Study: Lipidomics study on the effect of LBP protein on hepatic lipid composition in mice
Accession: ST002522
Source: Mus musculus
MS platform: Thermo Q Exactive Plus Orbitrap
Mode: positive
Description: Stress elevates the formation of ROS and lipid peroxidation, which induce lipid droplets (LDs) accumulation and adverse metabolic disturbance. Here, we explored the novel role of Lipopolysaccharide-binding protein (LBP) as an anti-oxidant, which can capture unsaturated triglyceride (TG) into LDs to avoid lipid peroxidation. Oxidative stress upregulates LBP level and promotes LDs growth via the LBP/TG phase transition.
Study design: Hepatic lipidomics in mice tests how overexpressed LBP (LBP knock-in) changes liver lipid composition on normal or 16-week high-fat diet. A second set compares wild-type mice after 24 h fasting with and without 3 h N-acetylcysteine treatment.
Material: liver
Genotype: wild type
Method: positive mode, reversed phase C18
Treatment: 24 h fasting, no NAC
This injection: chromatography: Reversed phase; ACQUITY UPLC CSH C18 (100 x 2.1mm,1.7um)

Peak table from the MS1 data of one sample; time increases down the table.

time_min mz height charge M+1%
2.05 949.623 4.4e7 1 49
2.07 1017.686 4.5e7 1 58
2.10 454.292 4.4e8 1 24
2.10 522.354 4.4e8 1 30
2.10 907.576 2.4e7 1 47
2.12 975.639 2.0e7 1 54
2.17 933.591 2.1e7 1 51
2.21 480.307 2.8e8 1 26
2.23 654.331 3.1e7 1 36
2.23 548.370 1.9e7 1 29
2.31 510.354 8.6e7 1 26
2.43 468.308 1.9e7 1 26
2.54 402.393 2.1e7 1 26
2.58 358.367 7.8e7 1 24
2.60 518.321 3.8e7 1 25
2.72 524.370 1.6e9 1 29
2.78 1047.733 6.6e7 1 60
2.80 546.352 4.0e8 1 29
2.80 562.325 5.3e7 1 30
2.82 1005.686 1.9e7 1 50
2.84 550.385 2.4e7 1 33
2.88 482.323 7.4e8 1 26
2.90 963.639 8.3e7 1 50
3.07 717.544 2.7e7 1 43
3.21 743.560 2.3e7 1 43
3.24 510.391 1.9e7 1 27
3.29 496.339 1.1e8 1 27
3.29 538.386 1.0e8 1 31
3.29 466.328 5.1e7 1 27
3.29 520.339 2.7e7 1 28
3.29 560.367 2.0e7 1 29
3.46 518.321 5.2e7 1 27
4.35 496.339 2.6e7 1 27
4.37 747.591 3.4e7 1 44
4.75 755.559 2.4e7 1 47
4.89 638.336 7.3e7 1 37
4.89 621.309 5.3e7 1 34
4.91 722.429 9.2e7 1 43
4.91 708.414 3.7e7 1 42
4.93 666.367 7.3e7 1 39
5.75 338.341 6.0e7 1 24
5.75 675.675 2.4e7 1 49
5.90 860.541 2.7e7 1 56
5.95 934.638 3.2e7 1 63
5.95 939.593 2.4e7 1 58
5.97 385.273 2.9e7 1 28
5.99 836.541 1.3e8 1 50
5.99 337.273 3.1e7 1 22
5.99 484.471 3.1e7 1 31
5.99 819.515 2.6e7 1 47
6.42 788.542 2.3e7 1 46
6.69 828.552 1.8e7 1 52
6.72 670.467 5.1e7 1 41
6.72 698.498 4.0e7 1 46
6.72 754.560 2.2e7 1 50
6.72 740.545 2.1e7 1 50
6.82 838.557 2.1e7 1 51
6.96 878.567 4.0e7 1 58
6.98 754.536 9.7e7 1 46
7.09 772.547 4.5e7 1 48
7.12 778.536 1.0e8 1 49
7.16 788.541 5.9e7 1 47
7.16 599.502 2.5e7 1 41
7.18 780.552 7.0e8 1 48
7.18 802.533 2.6e7 1 47
7.25 854.567 1.8e8 1 55
7.25 836.520 2.2e7 1 54
7.27 804.551 4.0e8 1 52
7.29 790.557 3.5e7 1 47
7.31 701.558 4.7e7 1 43
7.35 512.503 2.1e8 1 36
7.43 754.536 1.6e8 1 46
7.46 812.543 3.8e7 1 50
7.47 876.557 1.2e8 1 52
7.47 599.503 6.2e7 1 43
7.47 859.531 3.4e7 1 51
7.47 768.552 2.3e7 1 49
7.49 830.567 1.4e9 1 53
7.49 738.506 2.3e7 1 43
7.51 1660.128 1.9e7 1 94
7.53 394.346 9.7e7 1 32
7.55 774.563 5.0e7 1 44
7.55 812.519 3.6e7 1 45
7.57 780.552 6.6e8 1 49
7.57 762.505 2.2e8 1 47
7.59 902.573 3.3e7 1 50
7.61 804.552 5.0e8 1 51
7.61 730.537 4.2e8 1 44
7.63 852.557 3.8e7 1 49
7.65 575.502 2.6e7 1 38
7.71 792.552 3.5e8 1 49
7.75 756.552 1.4e9 1 47
7.75 689.559 6.0e7 1 44
7.75 1512.097 3.0e7 1 88
7.81 806.567 1.5e9 1 53
7.81 788.520 2.8e8 1 49
7.81 1562.112 3.5e7 1 95
7.81 1612.128 3.1e7 1 109
7.83 1586.113 1.9e7 1 96
7.85 780.552 5.9e8 1 50
7.85 818.567 4.1e7 1 57
7.87 832.582 7.5e7 1 50
7.89 738.506 1.1e8 1 42
7.93 762.505 1.5e8 1 47
7.93 698.498 3.9e7 1 49
7.95 764.543 1.0e8 1 43
7.95 575.502 6.5e7 1 40
7.95 747.516 2.5e7 1 48
7.98 1538.113 1.8e7 1 107
8.00 782.568 2.9e9 1 49
8.00 1564.128 1.3e8 1 94
8.04 768.553 1.5e8 1 49
8.04 750.506 4.4e7 1 46
8.08 1210.811 2.4e7 1 88
8.10 714.506 6.9e7 1 43
8.10 832.583 4.5e7 1 50
8.14 764.520 2.2e8 1 46
8.14 794.567 8.2e7 1 51
8.16 738.506 9.0e7 1 46
8.16 776.521 2.1e7 1 46
8.19 756.552 1.7e9 1 46
8.19 1512.097 5.0e7 1 99
8.19 790.534 2.3e7 1 58
8.19 1500.098 2.1e7 1 88
8.21 744.553 4.5e8 1 45
8.23 1562.113 4.4e7 1 95
8.23 1550.113 2.7e7 1 103
8.27 806.568 5.2e9 1 52
8.27 201.639 5.7e7 2 13
8.27 201.645 3.5e7 - -
8.27 201.889 3.0e7 - -
8.29 1612.128 3.4e8 1 101
8.30 806.658 3.3e7 1 48
8.31 810.580 2.8e7 - -
8.35 740.522 1.0e8 1 46
8.37 703.574 3.3e8 1 45
8.40 1638.144 1.4e8 1 107
8.40 896.563 4.6e7 1 49
8.40 1664.160 4.3e7 1 107
8.42 832.583 1.6e9 1 52
8.43 706.537 3.4e7 1 40
8.43 770.568 3.3e7 1 49
8.47 828.549 3.4e7 1 52
8.51 792.552 1.3e8 1 51
8.53 714.506 2.4e7 1 42
8.53 922.578 2.3e7 1 60
8.53 654.509 2.2e7 1 50
8.55 732.553 4.8e8 1 45
8.55 858.599 4.8e7 1 49
8.55 1588.128 3.4e7 1 105
8.55 1514.113 3.1e7 1 98
8.60 782.568 5.1e9 1 49
8.62 1564.128 3.4e8 1 101
8.64 1546.081 1.1e8 1 90
8.67 904.589 9.2e7 1 52
8.67 887.563 3.1e7 1 50
8.67 627.534 5.3e7 1 42
8.71 764.521 1.6e9 1 48
8.71 1528.034 1.8e8 1 93
8.71 623.503 2.4e7 1 45
8.72 1590.144 4.6e7 1 96
8.72 1572.096 4.4e7 1 98
8.73 808.583 1.2e9 1 50
8.73 820.583 3.0e7 1 57
8.73 1616.159 2.5e7 1 85
8.75 1554.049 2.3e7 1 113
8.77 1567.146 4.3e7 1 41
8.77 1540.128 4.0e7 1 111
8.77 834.598 2.5e7 1 49
8.78 790.536 3.9e8 1 50
8.78 1522.081 4.2e7 1 94
8.81 1548.097 7.1e7 1 87
8.82 762.579 2.0e7 1 13
8.83 1516.128 5.1e8 1 93
8.84 758.568 5.1e9 1 46
8.89 820.583 8.9e7 1 57
8.90 1542.143 1.1e8 1 98
8.92 784.583 1.7e9 1 48
8.92 1568.158 3.6e7 1 96
8.92 730.540 2.6e7 1 51
8.96 1498.082 5.5e7 1 93
8.96 1524.097 3.1e7 1 91
8.98 740.521 1.4e9 1 46
8.98 1480.035 1.2e8 1 93
8.98 1194.816 6.9e7 1 81
8.98 599.503 2.5e7 1 39
9.00 792.585 1.9e7 1 48
9.01 1506.050 5.1e7 1 95
9.03 796.583 9.1e7 1 50
9.03 720.553 4.7e7 1 45
9.03 717.590 2.0e7 1 44
9.05 818.604 2.5e7 1 48
9.07 766.536 1.2e9 1 47
9.07 1532.065 8.0e7 1 103
9.09 808.583 3.9e8 1 50
9.09 1550.112 3.3e7 1 90
9.10 656.524 5.2e7 1 46
9.10 792.549 4.9e7 1 49
9.10 753.612 3.9e7 1 47
9.10 1568.158 3.0e7 1 101
9.12 766.572 6.9e7 1 49
9.14 746.568 1.0e8 1 42
9.14 606.508 6.1e7 1 48
9.15 1500.096 2.9e7 1 82
9.15 1482.049 2.7e7 1 88
9.17 716.521 1.5e9 1 44
9.17 1432.034 1.4e8 1 87
9.17 748.526 9.2e7 1 50
9.17 575.502 3.7e7 1 41
9.21 796.583 6.0e8 1 49
9.22 778.536 1.7e8 1 48
9.24 1458.050 3.4e7 1 92
9.25 742.537 1.1e9 1 46
9.25 1484.065 6.1e7 1 86
9.25 822.599 4.0e7 1 53
9.25 774.542 2.8e7 1 59
9.25 601.518 2.1e7 1 46
9.29 706.540 1.1e8 1 48
9.32 768.588 2.9e8 1 48
9.32 806.567 7.8e7 1 52
9.34 632.524 4.2e8 1 44
9.34 732.555 6.7e7 1 46
9.34 656.524 5.2e7 1 36
9.34 615.498 2.8e7 1 43
9.34 750.542 1.9e7 1 43
9.36 766.537 2.7e8 1 48
9.36 754.537 2.2e7 1 37
9.37 772.583 8.2e8 1 49
9.37 794.603 2.4e8 1 54
9.41 1606.175 2.8e7 1 103
9.43 810.599 1.7e8 1 49
9.44 834.599 3.7e9 1 55
9.44 1668.190 1.3e8 1 101
9.44 208.646 4.0e7 2 15
9.44 208.653 2.6e7 2 14
9.44 208.897 2.1e7 - -
9.48 860.613 5.7e7 1 53
9.50 724.526 3.4e8 1 45
9.50 632.524 2.5e8 1 40
9.50 834.671 2.7e7 - -
9.50 1558.117 2.2e7 1 104
9.52 792.552 4.5e7 1 55
9.52 744.588 2.6e7 1 49
9.53 754.537 2.1e8 1 48
9.53 924.594 5.0e7 1 60
9.53 337.273 4.7e7 1 30
9.53 687.495 2.4e7 1 40
9.55 682.540 1.4e9 1 47
9.55 750.542 8.7e7 1 46
9.55 768.552 4.4e7 1 49
9.55 665.513 3.6e7 1 57
9.58 1568.160 1.9e7 1 117
9.60 734.568 2.6e9 1 44
9.60 1468.128 9.7e7 1 93
9.62 731.606 2.1e8 1 45
9.63 1494.143 6.5e7 1 88
9.65 610.184 2.4e7 1 61
9.69 760.583 4.6e9 1 47
9.69 1520.159 2.5e8 1 97
9.74 1570.175 1.2e8 1 99
9.74 730.537 2.0e7 1 42
9.76 810.599 3.4e9 1 51
9.76 202.646 3.6e7 2 14
9.76 202.653 2.4e7 2 13
9.76 202.897 1.9e7 - -
9.78 1620.191 1.5e8 1 93
9.80 1602.144 8.1e7 1 104
9.82 836.614 1.2e8 1 55
9.82 1584.097 1.1e8 1 98
9.84 792.552 1.5e9 1 50
9.84 651.534 2.0e7 1 48
9.86 538.518 1.2e8 1 41
9.86 520.508 8.4e7 1 35
9.86 818.566 2.3e7 1 45
9.87 900.594 6.5e7 1 50
9.89 658.540 6.4e8 1 45
9.89 337.273 3.0e7 1 17
9.89 641.513 2.5e7 1 40
9.93 1578.144 3.4e7 1 109
9.93 1596.191 3.1e7 1 96
9.96 786.599 4.4e9 1 49
9.96 1572.191 2.4e8 1 98
9.96 684.555 9.2e7 1 52
10.02 663.453 1.5e8 1 47
10.02 680.480 6.5e7 1 48
10.03 848.614 5.4e7 1 63
10.03 764.573 3.3e7 1 49
10.03 808.580 1.8e7 1 57
10.05 718.537 1.8e8 1 44
10.05 608.524 6.4e7 1 42
10.10 1554.144 3.6e7 1 102
10.12 734.569 2.3e7 1 46
10.13 627.535 3.8e7 1 42
10.15 768.552 2.2e9 1 48
10.15 1536.097 2.4e8 1 93
10.15 568.565 2.9e7 1 42
10.17 634.540 1.5e9 1 43
10.17 617.514 8.6e7 1 47
10.17 337.273 5.9e7 1 25
10.17 599.503 3.0e7 1 44
10.20 794.567 1.0e8 1 48
10.22 748.584 3.0e7 1 47
10.22 639.495 2.3e7 1 47
10.24 836.614 1.6e8 1 48
10.24 745.620 3.5e7 1 49
10.27 812.614 8.4e8 1 49
10.27 540.534 2.6e7 1 37
10.27 1580.160 1.9e7 1 87
10.29 710.571 3.8e7 1 45
10.29 794.605 2.6e7 1 48
10.30 774.599 1.4e8 1 52
10.30 1512.097 4.7e7 1 95
10.34 744.552 1.4e9 1 46
10.34 720.589 1.0e8 1 50
10.34 1488.097 1.0e8 1 92
10.34 776.557 6.8e7 1 47
10.34 603.534 3.2e7 1 39
10.36 824.614 2.2e8 1 52
10.36 752.557 8.1e7 1 46
10.36 806.568 7.1e7 1 50
10.41 746.604 1.9e8 1 44
10.42 658.540 7.7e8 1 46
10.42 663.495 4.9e7 1 47
10.42 313.273 3.3e7 1 22
10.42 641.514 2.7e7 1 42
10.45 660.554 3.2e8 1 44
10.45 665.509 2.1e7 1 42
10.45 643.529 1.9e7 1 48
10.47 667.529 3.2e7 1 49
10.48 684.555 9.9e8 1 49
10.48 796.620 8.8e7 1 49
10.48 689.510 6.9e7 1 47
10.48 339.289 4.7e7 1 22
10.50 778.573 3.1e7 1 52
10.51 712.587 1.9e7 1 53
10.55 800.614 3.6e8 1 51
10.55 794.568 2.1e8 1 47
10.57 622.540 2.2e7 1 37
10.58 770.567 2.7e8 1 47
10.58 838.630 2.1e8 1 54
10.58 862.630 7.8e7 1 49
10.62 575.429 2.7e7 1 36
10.63 684.202 1.1e8 1 63
10.63 710.571 2.3e7 1 52
10.67 752.558 2.9e8 1 47
10.67 782.568 2.4e8 1 49
10.67 778.573 4.5e7 1 56
10.69 772.620 5.5e7 1 50
10.74 762.599 6.0e8 1 46
10.76 686.571 3.8e8 1 47
10.77 785.651 2.6e8 1 48
10.80 759.636 5.8e8 1 47
10.80 634.540 2.4e8 1 41
10.83 660.555 5.3e8 1 46
10.83 643.529 2.6e7 1 40
10.83 339.289 2.5e7 1 22
10.83 665.511 2.2e7 1 42
10.85 788.615 1.5e9 1 48
10.85 754.574 2.7e7 1 49
10.85 1576.222 1.9e7 1 106
10.86 864.645 2.0e7 1 57
10.88 728.558 2.1e7 1 44
10.90 796.583 1.7e8 1 49
10.90 820.583 2.4e7 1 58
10.92 811.667 5.8e8 1 53
10.92 838.630 1.3e8 1 57
10.92 712.587 2.5e7 1 48
10.95 785.652 2.0e8 1 49
10.95 1204.775 2.1e7 1 76
10.97 814.630 1.5e8 1 51
10.97 844.643 2.5e7 1 60
10.98 758.568 1.0e8 1 49
10.98 783.572 3.1e7 - -
10.98 764.521 1.9e7 1 48
11.02 615.494 2.5e8 1 41
11.02 631.469 2.2e7 1 35
11.03 610.540 1.7e9 1 41
11.03 575.502 1.1e8 1 38
11.03 313.273 1.1e8 1 22
11.03 285.221 3.8e7 1 19
11.03 593.514 2.9e7 1 41
11.05 566.549 1.3e8 1 40
11.05 548.539 8.3e7 1 41
11.11 636.556 3.5e9 1 43
11.11 601.519 1.6e8 1 45
11.11 337.273 1.4e8 1 24
11.11 339.289 1.3e8 1 23
11.11 619.529 1.3e8 1 42
11.13 641.510 2.5e8 1 43
11.13 657.485 2.2e7 1 41
11.18 746.568 1.5e8 1 46
11.20 660.555 2.6e7 1 44
11.20 712.587 2.5e7 1 45
11.22 758.568 8.9e7 1 43
11.22 782.568 8.7e7 1 49
11.22 806.568 4.6e7 1 56
11.22 760.583 3.6e7 1 41
11.22 810.599 3.4e7 1 56
11.22 764.521 2.2e7 1 45
11.23 796.583 1.5e8 1 51
